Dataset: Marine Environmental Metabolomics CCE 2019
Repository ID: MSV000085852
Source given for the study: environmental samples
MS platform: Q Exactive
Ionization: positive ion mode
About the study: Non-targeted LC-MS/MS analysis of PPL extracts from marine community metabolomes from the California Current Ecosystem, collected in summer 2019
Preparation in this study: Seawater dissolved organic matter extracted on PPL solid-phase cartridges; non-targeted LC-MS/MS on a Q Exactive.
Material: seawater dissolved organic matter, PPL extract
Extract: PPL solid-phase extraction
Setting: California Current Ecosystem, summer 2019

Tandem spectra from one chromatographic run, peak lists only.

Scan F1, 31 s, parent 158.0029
M/Z	norm. int.
78.9976	0.326
97.0079	0.428
106.9921	1.000
125.0025	0.737

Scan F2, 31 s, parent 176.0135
M/Z	norm. int.
78.9976	0.110
97.0080	0.348
106.9923	0.727
125.0027	1.000
158.0029	0.304
176.0134	0.093

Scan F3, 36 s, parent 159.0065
M/Z	norm. int.
78.9977	0.089
80.9485	0.494
97.0081	0.237
99.9803	0.096
106.9924	0.247
107.9958	0.086
117.9908	1.000
124.8975	0.050
125.0028	0.308
126.0062	0.104
128.9510	0.092
135.9454	0.048
136.0011	0.449

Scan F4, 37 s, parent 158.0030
M/Z	norm. int.
78.9977	0.224
97.0081	0.585
98.0605	0.049
106.9923	0.909
125.0027	1.000

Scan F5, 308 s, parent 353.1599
M/Z	norm. int.
159.1169	0.425
173.0963	0.431
187.1117	0.471
201.0910	0.453
215.1067	0.509
229.1221	0.665
243.1381	0.542
247.1328	0.800
257.1169	0.450
271.1332	0.620
275.1285	0.526
289.1441	0.937
307.1550	0.476
317.1387	0.719
321.1429	0.530
335.1505	1.000
336.1478	0.542
353.1639	0.900

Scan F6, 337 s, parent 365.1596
M/Z	norm. int.
157.1013	0.448
171.1169	0.482
185.0961	0.451
213.1275	0.487
227.1063	0.474
241.1224	0.612
255.1377	0.429
259.1334	0.538
273.1489	0.435
283.1332	0.457
287.1287	0.699
301.1440	0.787
305.1418	0.409
319.1547	0.595
329.1388	0.563
333.1412	0.470
347.1503	0.945
365.1645	1.000

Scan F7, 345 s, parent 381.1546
M/Z	norm. int.
145.1010	0.485
157.1012	0.535
173.0962	0.501
215.1064	0.579
229.1221	0.779
243.1013	0.581
257.1173	0.828
271.1332	0.631
285.1123	0.645
299.1280	0.502
303.1235	0.776
317.1391	0.769
345.1329	0.620
345.1707	0.638
349.1307	0.484
363.1445	0.910
363.1817	0.499
381.1512	1.000

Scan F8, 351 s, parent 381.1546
M/Z	norm. int.
157.1008	0.607
173.0962	0.626
199.1123	0.597
201.0910	0.646
215.1066	0.779
229.1222	0.783
243.1012	0.724
257.1169	0.869
271.1333	0.663
275.1288	0.623
285.1128	0.718
303.1237	1.000
317.1390	0.829
317.1756	0.637
345.1706	0.768
363.1450	0.804
363.1820	0.618
381.1490	0.893

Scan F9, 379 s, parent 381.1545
M/Z	norm. int.
173.0961	0.623
201.0910	0.672
215.1069	0.684
229.1223	0.735
243.1013	0.775
257.1171	0.686
257.1538	0.594
275.1285	0.574
285.1128	0.601
285.1488	0.664
303.1235	0.791
317.1394	0.639
317.1750	0.615
345.1704	0.803
363.1432	0.707
363.1823	0.754
364.1840	0.643
381.1497	1.000

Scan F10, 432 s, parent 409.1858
M/Z	norm. int.
119.0858	0.478
173.0961	0.478
215.1065	0.575
225.1278	0.533
229.1217	0.586
253.1232	0.602
257.1170	0.564
271.1334	0.721
285.1491	0.722
299.1277	0.514
313.1438	0.715
317.1389	0.558
331.1544	1.000
345.1703	0.498
359.1490	0.608
377.1620	0.586
391.1756	0.621
392.1769	0.496

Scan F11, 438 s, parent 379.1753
M/Z	norm. int.
157.1012	0.543
171.1170	0.640
173.0964	0.575
199.1119	0.634
213.1275	0.613
241.1223	0.802
255.1380	0.670
259.1327	0.708
273.1492	0.644
283.1335	0.673
287.1279	0.561
301.1440	0.916
315.1594	0.644
319.1555	0.564
329.1392	0.608
347.1498	0.832
361.1643	1.000
379.1802	0.915

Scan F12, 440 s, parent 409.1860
M/Z	norm. int.
183.1167	0.502
211.1126	0.606
215.1075	0.592
225.1283	0.477
229.1220	0.598
243.1378	0.574
253.1230	0.699
257.1162	0.546
271.1328	0.723
285.1487	0.667
299.1278	0.758
313.1434	0.628
317.1384	0.502
331.1546	1.000
359.1490	0.838
377.1612	0.614
391.1742	0.643
409.1917	0.593
